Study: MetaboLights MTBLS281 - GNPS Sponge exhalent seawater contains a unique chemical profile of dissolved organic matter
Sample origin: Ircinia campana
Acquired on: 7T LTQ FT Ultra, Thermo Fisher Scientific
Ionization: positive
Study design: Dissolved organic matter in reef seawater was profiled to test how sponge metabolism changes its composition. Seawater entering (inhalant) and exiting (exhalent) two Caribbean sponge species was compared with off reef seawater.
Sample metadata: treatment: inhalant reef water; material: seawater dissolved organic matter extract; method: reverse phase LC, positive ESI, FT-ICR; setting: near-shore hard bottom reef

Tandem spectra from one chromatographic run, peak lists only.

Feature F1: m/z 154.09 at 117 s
-----
95.0014 (67)
96.0873 (51)
107.9097 (59)
110.9495 (56)
111.9244 (999)
112.8719 (82)
125.9885 (333)
127.0904 (71)
135.9098 (619)
136.9855 (161)
-----

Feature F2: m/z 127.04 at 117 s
-----
70.8883 (22)
80.9722 (52)
82.9202 (78)
83.9952 (31)
84.9040 (86)
98.8807 (114)
99.9929 (30)
108.9288 (999)
-----

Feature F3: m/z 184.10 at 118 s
-----
123.9506 (219)
138.0236 (142)
139.1393 (91)
139.9128 (69)
142.0091 (920)
142.9921 (69)
151.9052 (58)
156.0538 (93)
166.0013 (999)
167.0626 (69)
-----

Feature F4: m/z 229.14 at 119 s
-----
128.9485 (115)
146.9066 (146)
169.0967 (55)
170.1066 (46)
183.1427 (57)
187.1345 (55)
193.0173 (138)
201.0899 (70)
211.0023 (999)
211.8963 (57)
-----

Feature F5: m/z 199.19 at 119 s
-----
97.0157 (80)
111.0247 (121)
138.9681 (176)
153.0628 (115)
155.0032 (85)
157.0936 (99)
163.0372 (227)
170.9894 (124)
181.0000 (999)
182.0170 (126)
-----

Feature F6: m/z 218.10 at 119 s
-----
125.9496 (225)
130.0096 (178)
137.9958 (177)
167.9346 (999)
175.9349 (183)
176.8243 (306)
182.1564 (150)
185.9941 (719)
190.0377 (407)
200.0526 (886)
-----

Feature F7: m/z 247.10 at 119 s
-----
94.8988 (243)
143.0339 (133)
201.0310 (131)
202.0817 (137)
205.0970 (158)
215.0094 (72)
219.0155 (220)
228.0991 (76)
229.0773 (999)
229.9829 (108)
-----

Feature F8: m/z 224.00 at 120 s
-----
164.8889 (265)
177.0968 (91)
178.0398 (336)
180.0217 (132)
181.0782 (143)
182.9355 (94)
195.9851 (318)
205.0137 (507)
206.0360 (999)
207.0780 (200)
-----

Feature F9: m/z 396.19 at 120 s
-----
192.0144 (229)
199.2158 (40)
334.0904 (48)
336.0819 (52)
350.0687 (65)
352.0890 (44)
360.1235 (94)
378.1017 (999)
379.1545 (216)
387.4633 (186)
-----

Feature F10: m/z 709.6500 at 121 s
-----
375.0520 (234)
392.1493 (130)
636.3919 (139)
642.2811 (209)
663.9983 (213)
665.4111 (222)
673.1725 (204)
691.1490 (999)
692.0619 (526)
701.0358 (320)
-----

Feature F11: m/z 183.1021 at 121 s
-----
104.9943 (55)
122.9922 (111)
136.9699 (106)
138.9715 (63)
140.9858 (125)
141.8354 (140)
150.9515 (58)
154.8921 (118)
164.9960 (999)
165.8824 (154)
-----

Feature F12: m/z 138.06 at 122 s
-----
72.0081 (25)
82.0081 (44)
94.9539 (36)
95.8766 (999)
96.9341 (115)
109.9277 (238)
111.1303 (24)
119.9226 (190)
120.9090 (102)
122.9454 (26)
-----
